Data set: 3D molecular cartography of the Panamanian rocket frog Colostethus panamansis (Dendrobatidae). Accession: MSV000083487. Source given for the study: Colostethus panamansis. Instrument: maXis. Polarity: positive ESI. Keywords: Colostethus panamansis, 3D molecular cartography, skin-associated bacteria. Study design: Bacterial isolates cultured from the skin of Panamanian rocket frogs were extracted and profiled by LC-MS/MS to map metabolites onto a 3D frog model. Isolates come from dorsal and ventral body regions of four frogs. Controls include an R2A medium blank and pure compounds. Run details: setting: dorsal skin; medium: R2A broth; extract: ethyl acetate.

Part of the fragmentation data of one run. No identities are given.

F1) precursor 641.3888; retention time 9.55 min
TALL (30-100%) | 183.1715; 229.1828; 286.2121
MEDIUM (5-30%) | 120.0959; 211.1720; 217.1619; 330.2605; 425.2710; 453.2672; 538.3672

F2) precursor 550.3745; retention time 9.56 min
TALL (30-100%) | 183.1711; 211.1716; 229.1830; 239.1693; 322.2173; 326.2457
MEDIUM (5-30%) | 136.0817; 197.1545; 323.2210; 327.2460

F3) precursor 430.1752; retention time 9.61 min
TALL (30-100%) | 296.1153
MEDIUM (5-30%) | 253.1030; 279.0872; 297.1182; 412.1798; 413.1860
SHORT (0-5%) | 114.0692; 137.0882; 251.0860; 338.1254

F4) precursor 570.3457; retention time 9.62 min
TALL (30-100%) | 263.1721; 360.2371
MEDIUM (5-30%) | 126.0710; 136.0798; 183.1361; 225.1523; 264.1757; 361.2397; 362.2467
SHORT (0-5%) | 308.1976

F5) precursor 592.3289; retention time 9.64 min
TALL (30-100%) | 445.2650
MEDIUM (5-30%) | 120.0962; 170.0645; 188.0932; 197.1087; 247.1395; 316.1642; 327.1748; 410.2288; 446.2783

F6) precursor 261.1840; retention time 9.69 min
TALL (30-100%) | 120.0946; 188.1674
MEDIUM (5-30%) | 103.0680; 114.1046; 121.1023; 132.0930; 216.1625
SHORT (0-5%) | 105.0828; 130.0825; 189.1672

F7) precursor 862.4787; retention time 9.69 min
TALL (30-100%) | 263.1720; 326.2111; 372.2024
MEDIUM (5-30%) | 169.1548; 197.1531; 264.1729; 443.2845; 471.2833; 588.3753; 600.3441

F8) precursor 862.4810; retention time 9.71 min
TALL (30-100%) | 263.1729; 326.2121; 372.2018
MEDIUM (5-30%) | 169.1546; 197.1537; 264.1755; 443.2866; 471.2845; 588.3742; 600.3414

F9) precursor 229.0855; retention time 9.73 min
TALL (30-100%) | 158.0453; 212.0629
MEDIUM (5-30%) | 108.0589; 186.0805; 213.0682; 214.0583
SHORT (0-5%) | 131.0325

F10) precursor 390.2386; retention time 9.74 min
TALL (30-100%) | 120.0946; 186.1150; 231.1413
MEDIUM (5-30%) | 121.0988; 132.1154; 187.1146; 232.1477; 244.0498; 279.1666
SHORT (0-5%) | 103.0707

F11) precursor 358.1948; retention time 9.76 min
TALL (30-100%) | 197.1523
MEDIUM (5-30%) | 116.0480; 129.0812; 133.0836; 134.0631; 141.0839; 155.1011; 198.1607; 211.0825; 225.1507

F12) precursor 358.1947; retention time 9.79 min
TALL (30-100%) | 197.1534
MEDIUM (5-30%) | 116.0518; 129.0796; 134.0617; 163.1001; 170.0834; 198.1556
SHORT (0-5%) | 114.1034; 229.1441; 247.1528

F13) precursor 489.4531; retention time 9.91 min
TALL (30-100%) | 444.4073; 446.4024
MEDIUM (5-30%) | 200.0948; 333.1349; 345.1786; 414.1597; 426.3909; 442.3926; 445.4073; 453.2390

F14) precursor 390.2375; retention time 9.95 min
TALL (30-100%) | 120.0947; 166.1055; 197.1528
MEDIUM (5-30%) | 103.0679; 136.0951; 149.0772; 167.0342; 167.1085; 202.0383; 257.1795

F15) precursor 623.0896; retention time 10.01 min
TALL (30-100%) | 478.0507; 540.0745; 558.0864
MEDIUM (5-30%) | 331.9961; 394.0191; 414.0298; 416.0235; 456.0449; 476.0536; 541.0785

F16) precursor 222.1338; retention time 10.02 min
TALL (30-100%) | 109.0880; 115.0169; 120.0931; 121.0925; 133.0822; 164.1060; 181.1233; 207.0571; 209.0410; 210.0317

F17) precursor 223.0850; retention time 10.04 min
TALL (30-100%) | 105.0783; 136.1035; 168.9426; 177.1651; 192.0287; 207.0617; 208.0559; 209.0396; 209.0754; 210.0334

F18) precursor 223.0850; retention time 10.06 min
TALL (30-100%) | 103.0710; 123.0662; 163.0970; 179.9294; 191.0196; 192.0246; 207.0562; 208.0560; 209.0367; 211.0442

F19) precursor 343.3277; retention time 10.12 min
TALL (30-100%) | 240.2633
MEDIUM (5-30%) | 113.1183; 141.1198; 211.1319; 241.2662
SHORT (0-5%) | 123.0981; 124.1303; 180.2039; 185.1033; 279.1567

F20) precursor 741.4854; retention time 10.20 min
TALL (30-100%) | 255.1446; 283.1449; 380.2094; 381.2084
MEDIUM (5-30%) | 120.0936; 164.9377; 227.1456; 284.1476; 493.3116; 494.3123

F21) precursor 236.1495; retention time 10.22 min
TALL (30-100%) | 120.0958; 121.0953
MEDIUM (5-30%) | 103.0652; 116.0860; 143.1109; 148.1358; 149.0793; 163.0938; 181.1218; 188.0671

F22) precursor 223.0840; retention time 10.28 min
TALL (30-100%) | 191.0255; 207.0599; 208.0613; 209.0398
MEDIUM (5-30%) | 192.0255; 196.9929; 199.0122; 210.0383; 211.0336; 213.0375

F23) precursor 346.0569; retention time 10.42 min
TALL (30-100%) | 266.0664; 267.0663; 300.0520
MEDIUM (5-30%) | 175.1671; 208.0702; 238.0222; 253.0519; 254.0602; 255.0739; 301.0605

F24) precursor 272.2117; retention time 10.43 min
TALL (30-100%) | 195.1615
MEDIUM (5-30%) | 137.1125; 139.0928; 149.1515; 150.1536; 151.1669; 153.1056; 167.1627; 196.1656; 225.1288

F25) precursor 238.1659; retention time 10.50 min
TALL (30-100%) | 178.1445
MEDIUM (5-30%) | 109.0789; 136.1297; 148.0927; 179.1472; 222.0331; 238.1668
SHORT (0-5%) | 137.1143; 149.0963; 150.1403

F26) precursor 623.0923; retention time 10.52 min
TALL (30-100%) | 478.0510; 540.0738
MEDIUM (5-30%) | 331.9962; 394.0222; 414.0298; 416.0268; 456.0444; 476.0525; 541.0764; 558.0900

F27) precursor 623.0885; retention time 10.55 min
TALL (30-100%) | 478.0525; 540.0746; 558.0897
MEDIUM (5-30%) | 331.9950; 394.0214; 414.0303; 416.0251; 456.0438; 476.0550; 541.0779

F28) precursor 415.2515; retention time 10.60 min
TALL (30-100%) | 119.1008
MEDIUM (5-30%) | 107.1012; 115.0713; 120.1043; 133.0836; 134.0844; 135.0961; 223.1416; 381.3212
SHORT (0-5%) | 298.1608

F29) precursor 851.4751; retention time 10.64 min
TALL (30-100%) | 437.2509; 438.2568
MEDIUM (5-30%) | 365.2484; 439.2587; 549.5563; 550.5609; 671.3107
SHORT (0-5%) | 301.1109; 427.1792; 594.8497

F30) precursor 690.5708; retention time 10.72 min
TALL (30-100%) | 549.5626; 550.5647; 551.5768
MEDIUM (5-30%) | 109.1184; 239.2684; 280.2975; 355.1954; 393.2987; 552.5874; 690.5640

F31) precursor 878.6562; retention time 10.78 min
TALL (30-100%) | 575.5733; 576.5795
MEDIUM (5-30%) | 152.0914; 188.1142; 188.1803; 220.0583; 220.0825; 270.1806; 577.5882; 795.6323

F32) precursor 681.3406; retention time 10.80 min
TALL (30-100%) | 109.1159; 270.2802; 537.5549; 538.5624; 591.3575; 636.3455; 678.5253; 679.5533
MEDIUM (5-30%) | 545.3306; 635.3451

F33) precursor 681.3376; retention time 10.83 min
TALL (30-100%) | 225.1452; 270.2775; 365.2861; 437.2510; 537.5458; 538.5620; 591.3511; 592.3475; 635.3445; 679.3741

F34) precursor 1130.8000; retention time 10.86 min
TALL (30-100%) | 468.3351; 567.4101; 568.4164; 585.4267; 698.5253; 699.5226; 767.5504; 785.5564; 880.6527; 881.6495

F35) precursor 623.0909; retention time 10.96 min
TALL (30-100%) | 324.2553; 478.0519; 540.0749; 558.0884
MEDIUM (5-30%) | 331.9958; 394.0200; 416.0280; 456.0473; 476.0505; 541.0774

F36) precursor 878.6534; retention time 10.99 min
TALL (30-100%) | 575.5757
MEDIUM (5-30%) | 109.1140; 152.0833; 154.0446; 188.1176; 237.2548; 286.1057; 288.1686; 576.5807; 577.5864

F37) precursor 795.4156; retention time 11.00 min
TALL (30-100%) | 705.4371; 706.4512; 749.4257
MEDIUM (5-30%) | 289.1943; 397.2337; 437.2513; 581.3506; 750.4426; 791.2580; 792.5214

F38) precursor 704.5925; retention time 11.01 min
TALL (30-100%) | 563.5784; 564.5813
MEDIUM (5-30%) | 123.0751; 123.1320; 219.2405; 270.2706; 371.2181; 371.2764; 403.3021; 565.5801

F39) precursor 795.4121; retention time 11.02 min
TALL (30-100%) | 287.1826; 365.0995; 449.1886; 516.2709; 533.3339; 659.4340; 705.4405
MEDIUM (5-30%) | 209.1488; 326.2406; 563.5576

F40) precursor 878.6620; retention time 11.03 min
TALL (30-100%) | 575.5695; 576.5800
MEDIUM (5-30%) | 188.1145; 220.0691; 221.0634; 237.2533; 575.5118; 577.5831; 577.6054; 794.6372

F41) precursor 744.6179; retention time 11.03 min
TALL (30-100%) | 603.6121; 604.6245
MEDIUM (5-30%) | 97.1156; 109.1123; 149.1459; 265.2865; 339.3351; 348.1358; 600.5828; 605.6234

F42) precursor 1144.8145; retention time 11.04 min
TALL (30-100%) | 595.4438; 596.4502; 613.4603; 726.5573; 795.5834; 908.6866
MEDIUM (5-30%) | 496.3661; 514.3792; 727.5627; 813.6013

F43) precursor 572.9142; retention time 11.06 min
TALL (30-100%) | 132.1203; 219.1618; 256.2590; 284.2597; 285.2674
MEDIUM (5-30%) | 201.1495; 213.1164; 257.2617; 312.1935; 496.3651

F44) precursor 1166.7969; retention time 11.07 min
TALL (30-100%) | 595.4485; 596.4487; 613.4536; 614.4528; 726.5729; 727.5505; 814.5974; 908.6844; 909.6898

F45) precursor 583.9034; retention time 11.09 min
TALL (30-100%) | 256.2620; 284.2572
MEDIUM (5-30%) | 132.1179; 201.1466; 257.2622; 285.2563; 312.2006; 330.2077; 441.2824; 554.3837

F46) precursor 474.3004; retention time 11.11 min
TALL (30-100%) | 311.2957; 431.2727; 432.2744
MEDIUM (5-30%) | 120.9832; 146.0163; 175.1152; 195.0263; 224.1552; 312.2998; 413.2652

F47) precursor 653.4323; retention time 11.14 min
TALL (30-100%) | 337.2773; 453.3140; 554.3773; 555.3762
MEDIUM (5-30%) | 167.1487; 338.2690; 407.3079; 435.2978; 454.3065; 609.4428

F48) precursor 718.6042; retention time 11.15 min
TALL (30-100%) | 577.5934
MEDIUM (5-30%) | 109.1114; 265.2866; 575.5782; 576.5826; 578.5992; 579.6006
SHORT (0-5%) | 163.1722; 340.3309; 580.5980

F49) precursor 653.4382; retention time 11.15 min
TALL (30-100%) | 332.1877; 337.2783; 554.3741
MEDIUM (5-30%) | 194.1634; 321.2838; 435.3054; 453.3113; 508.3654; 555.3745; 599.3301

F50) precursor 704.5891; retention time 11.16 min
TALL (30-100%) | 563.5771; 564.5826
MEDIUM (5-30%) | 216.0981; 223.1009; 311.2984; 321.2879; 389.3149; 561.5511; 565.5832
SHORT (0-5%) | 118.1066

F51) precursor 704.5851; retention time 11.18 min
TALL (30-100%) | 563.5751; 564.5749
MEDIUM (5-30%) | 135.1334; 219.2387; 280.3091; 311.2983; 348.2102; 408.3405; 565.5818
SHORT (0-5%) | 562.5726

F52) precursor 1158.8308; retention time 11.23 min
TALL (30-100%) | 595.4454; 596.4515; 613.4611; 726.5572; 727.5634; 795.5886; 908.6849; 909.6859; 1013.7408
MEDIUM (5-30%) | 813.5998

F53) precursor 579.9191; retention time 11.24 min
TALL (30-100%) | 233.1771; 256.2587; 284.2582
MEDIUM (5-30%) | 146.1371; 173.1521; 201.1495; 312.1965; 330.2122; 413.3238; 496.3628

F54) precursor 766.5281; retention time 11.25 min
TALL (30-100%) | 381.3386; 607.4560; 653.4564
MEDIUM (5-30%) | 164.0269; 262.0711; 265.1349; 421.2855; 422.2839; 452.3018; 654.4636

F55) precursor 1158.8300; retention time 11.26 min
TALL (30-100%) | 595.4454; 596.4495; 613.4590; 726.5570; 727.5616; 795.5887; 908.6848; 909.6888
MEDIUM (5-30%) | 496.3662; 813.6000

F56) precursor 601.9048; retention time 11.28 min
TALL (30-100%) | 256.2609; 284.2563
MEDIUM (5-30%) | 257.2666; 319.2731; 347.0042; 360.0123; 407.3298; 456.3086; 595.4531; 599.3700

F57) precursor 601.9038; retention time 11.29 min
TALL (30-100%) | 146.1342; 256.2579; 284.2608; 435.3007; 568.3987
MEDIUM (5-30%) | 233.1773; 238.2460; 319.2661; 392.9960; 599.4563

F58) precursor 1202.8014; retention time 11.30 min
TALL (30-100%) | 577.5764; 596.4565; 1128.7880; 1129.8313; 1158.8093; 1159.8060; 1172.8300; 1197.8390; 1198.8518; 1199.8383

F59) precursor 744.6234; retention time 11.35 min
TALL (30-100%) | 603.6123; 604.6166
MEDIUM (5-30%) | 95.0959; 164.0238; 213.1135; 231.2031; 265.2893; 284.2592; 339.3347; 605.6307

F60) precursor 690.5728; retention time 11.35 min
TALL (30-100%) | 549.5615; 550.5563; 551.5743
MEDIUM (5-30%) | 173.1015; 211.1077; 239.2728; 303.1645; 313.3144; 547.5493; 552.5747

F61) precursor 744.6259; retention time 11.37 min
TALL (30-100%) | 603.6115; 604.6145
MEDIUM (5-30%) | 164.0342; 201.1475; 247.2719; 265.2878; 308.3351; 578.6030; 605.6254
SHORT (0-5%) | 109.1171

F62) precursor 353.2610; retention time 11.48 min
TALL (30-100%) | 175.1095; 309.1815
MEDIUM (5-30%) | 147.1081; 149.1522; 160.1192; 161.1315; 173.1263; 176.1121; 189.1286; 291.1708

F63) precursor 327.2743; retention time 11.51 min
TALL (30-100%) | 215.1474; 271.2133
MEDIUM (5-30%) | 95.0940; 109.1098; 121.0816; 165.1444; 165.1850; 183.1510; 272.2167; 297.2328

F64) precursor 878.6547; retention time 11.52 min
TALL (30-100%) | 575.5763
MEDIUM (5-30%) | 220.0650; 265.1405; 286.1039; 576.5780; 577.5879; 794.6264
SHORT (0-5%) | 170.1041; 206.1322; 578.5786

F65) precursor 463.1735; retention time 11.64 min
TALL (30-100%) | 223.0928; 225.0718; 299.1006
MEDIUM (5-30%) | 224.0885; 226.0744; 227.0579; 281.0850; 285.0430; 300.0982; 301.0990

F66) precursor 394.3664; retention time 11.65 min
TALL (30-100%) | 107.0976; 120.9248; 138.1125; 177.0667; 224.1749; 278.2109; 336.2740; 349.1813; 350.2540; 392.3620

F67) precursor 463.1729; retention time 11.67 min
TALL (30-100%) | 225.0705; 299.0996
MEDIUM (5-30%) | 167.0753; 207.0620; 223.0939; 226.0729; 227.0541; 281.0840; 300.1010; 325.3146

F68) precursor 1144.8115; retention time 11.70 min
TALL (30-100%) | 482.3468; 546.4202; 581.4294; 599.4399; 712.5413; 781.5669; 894.6700; 895.6667
MEDIUM (5-30%) | 500.3628; 600.4332

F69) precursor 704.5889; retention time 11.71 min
TALL (30-100%) | 563.5741; 564.5745
MEDIUM (5-30%) | 95.0982; 135.1357; 237.2524; 270.2758; 295.2650; 355.1171; 561.5599; 565.5897

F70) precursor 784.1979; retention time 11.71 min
TALL (30-100%) | 123.0542; 141.0677; 181.1019; 219.1306; 229.1272; 287.1946; 367.2110; 419.2057; 554.0837; 593.1135

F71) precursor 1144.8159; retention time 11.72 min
TALL (30-100%) | 482.3468; 581.4295; 582.4321; 599.4440; 600.4417; 712.5432; 713.5455; 781.5634; 894.6780; 895.6738

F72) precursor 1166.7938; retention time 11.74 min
TALL (30-100%) | 227.2113; 398.1487; 419.0043; 453.0467; 478.5377; 582.4257; 740.6097; 848.5933; 851.6045; 1164.8112

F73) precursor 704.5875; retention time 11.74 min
TALL (30-100%) | 563.5754; 564.5797
MEDIUM (5-30%) | 165.1466; 223.0879; 225.0702; 237.2467; 270.2774; 299.1014; 356.1129; 565.5817

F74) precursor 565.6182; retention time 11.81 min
TALL (30-100%) | 282.3138; 310.3492; 311.3586
MEDIUM (5-30%) | 281.3353; 283.3178; 299.3358; 309.3671; 327.3814; 478.2755
SHORT (0-5%) | 521.3188

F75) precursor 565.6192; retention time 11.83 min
TALL (30-100%) | 282.3143; 310.3513
MEDIUM (5-30%) | 281.3299; 283.3229; 299.3401; 300.3457; 309.3674; 311.3550; 327.3771; 328.3838

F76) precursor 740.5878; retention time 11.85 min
TALL (30-100%) | 164.0295; 577.5928; 603.6150; 697.5681
MEDIUM (5-30%) | 120.9808; 599.5796; 600.5800; 698.5741; 737.5901; 738.6143

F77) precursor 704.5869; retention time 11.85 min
TALL (30-100%) | 355.1160; 563.5750; 564.5822
MEDIUM (5-30%) | 223.0891; 285.0512; 299.0973; 356.1148; 359.0714; 549.5610; 565.5780

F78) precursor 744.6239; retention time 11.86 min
TALL (30-100%) | 603.6119; 604.6078
MEDIUM (5-30%) | 95.0969; 120.9802; 135.1338; 164.0272; 265.2895; 308.3373; 600.5667; 605.6276

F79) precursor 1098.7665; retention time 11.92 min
TALL (30-100%) | 468.3309; 567.4134; 714.5258; 843.5944; 1080.7875; 1081.8055
MEDIUM (5-30%) | 256.2218; 532.4040; 568.4102; 844.5938

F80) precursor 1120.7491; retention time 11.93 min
TALL (30-100%) | 403.3088; 568.4184; 736.5132; 845.5891; 1082.8014; 1099.7887; 1099.8347; 1100.8041; 1101.8167; 1108.3511

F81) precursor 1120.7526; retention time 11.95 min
TALL (30-100%) | 532.4266; 567.4083; 568.4208; 775.4078; 843.6152; 844.6049; 1081.7994; 1099.7856; 1099.8529; 1100.8077

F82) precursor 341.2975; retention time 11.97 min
TALL (30-100%) | 139.0929; 151.1119; 163.0609; 165.1504; 240.1203; 241.1856; 255.0070; 294.2121; 339.2101; 339.3018

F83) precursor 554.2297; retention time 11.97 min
TALL (30-100%) | 223.0916; 224.0933; 225.0746; 285.0431; 299.0992; 355.1139; 371.1496
MEDIUM (5-30%) | 300.0970; 356.1193; 373.1381

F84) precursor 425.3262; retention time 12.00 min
TALL (30-100%) | 171.0305; 191.1758; 193.1099; 193.1547; 204.0646; 237.1370; 243.2043; 298.1972; 381.2262; 423.3326

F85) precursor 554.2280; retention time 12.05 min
TALL (30-100%) | 223.0921; 225.0709; 285.0453; 299.0999; 355.1150; 356.1147
MEDIUM (5-30%) | 224.0932; 226.0717; 281.0854; 300.0983

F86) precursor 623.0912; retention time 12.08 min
TALL (30-100%) | 478.0496; 540.0763; 558.0891
MEDIUM (5-30%) | 331.9963; 394.0191; 414.0310; 416.0258; 456.0452; 476.0561; 541.0782

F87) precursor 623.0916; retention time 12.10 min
TALL (30-100%) | 478.0488; 540.0728; 558.0884
MEDIUM (5-30%) | 331.9946; 394.0214; 414.0288; 416.0248; 456.0432; 476.0547; 541.0801

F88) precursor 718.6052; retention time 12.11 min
TALL (30-100%) | 577.5911; 578.5970
MEDIUM (5-30%) | 135.1310; 165.1858; 239.2658; 265.2888; 308.3355; 575.5770; 579.6054
SHORT (0-5%) | 247.2707

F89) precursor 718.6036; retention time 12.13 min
TALL (30-100%) | 577.5916; 578.5967
MEDIUM (5-30%) | 239.2697; 265.2854; 308.3347; 339.3300; 575.5844; 579.5994
SHORT (0-5%) | 109.1141; 149.1505

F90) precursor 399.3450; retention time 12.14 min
TALL (30-100%) | 95.0954; 109.1152; 117.0839; 185.1411; 208.0893; 211.1308; 252.0562; 291.2159; 336.2724; 355.2398

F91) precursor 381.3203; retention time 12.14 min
TALL (30-100%) | 234.1429; 291.2075; 336.2763
MEDIUM (5-30%) | 109.1150; 126.1084; 225.1863; 235.1446; 236.1638; 250.1784; 292.2112

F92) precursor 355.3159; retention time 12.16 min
TALL (30-100%) | 107.0972; 121.1147; 138.1208; 165.0215; 188.0762; 196.1127; 215.0767; 280.3071; 296.1550; 323.2155

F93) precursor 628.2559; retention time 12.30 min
TALL (30-100%) | 223.0936; 225.0707; 285.0471; 299.0984; 355.1128; 356.1172; 359.0783
MEDIUM (5-30%) | 300.1002; 357.1186; 371.1451

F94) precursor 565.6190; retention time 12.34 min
TALL (30-100%) | 282.3133; 310.3506
MEDIUM (5-30%) | 281.3268; 299.3428; 300.3537; 309.3651; 311.3610; 327.3787; 477.2643; 562.4017

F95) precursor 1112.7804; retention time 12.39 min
TALL (30-100%) | 284.2599; 496.3661; 595.4462; 700.5125; 829.5759; 1094.8025; 1095.8160
MEDIUM (5-30%) | 497.3719; 613.4597; 830.5901

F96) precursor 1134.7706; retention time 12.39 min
TALL (30-100%) | 496.3610; 568.3581; 595.4443; 596.4459; 829.5677; 1094.8463; 1095.7941; 1113.8213; 1114.8356; 1132.8270

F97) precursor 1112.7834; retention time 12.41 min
TALL (30-100%) | 284.2559; 496.3672; 518.3848; 595.4477; 596.4537; 700.5126; 829.5688; 830.5676; 1094.8098; 1095.8164

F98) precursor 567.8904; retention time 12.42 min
TALL (30-100%) | 256.2620; 282.3139; 284.2592; 310.3499
MEDIUM (5-30%) | 281.3335; 283.3185; 299.3466; 311.3537; 327.3834; 565.6497

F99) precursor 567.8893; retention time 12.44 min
TALL (30-100%) | 256.2586; 257.2684; 282.3157; 284.2607; 309.3662; 310.3514; 311.3528; 327.3779; 328.3792; 565.6411

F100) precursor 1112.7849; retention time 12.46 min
TALL (30-100%) | 284.2593; 496.3661; 518.3840; 595.4462; 596.4523; 700.5134; 829.5725; 830.5800; 1094.8092; 1095.8146
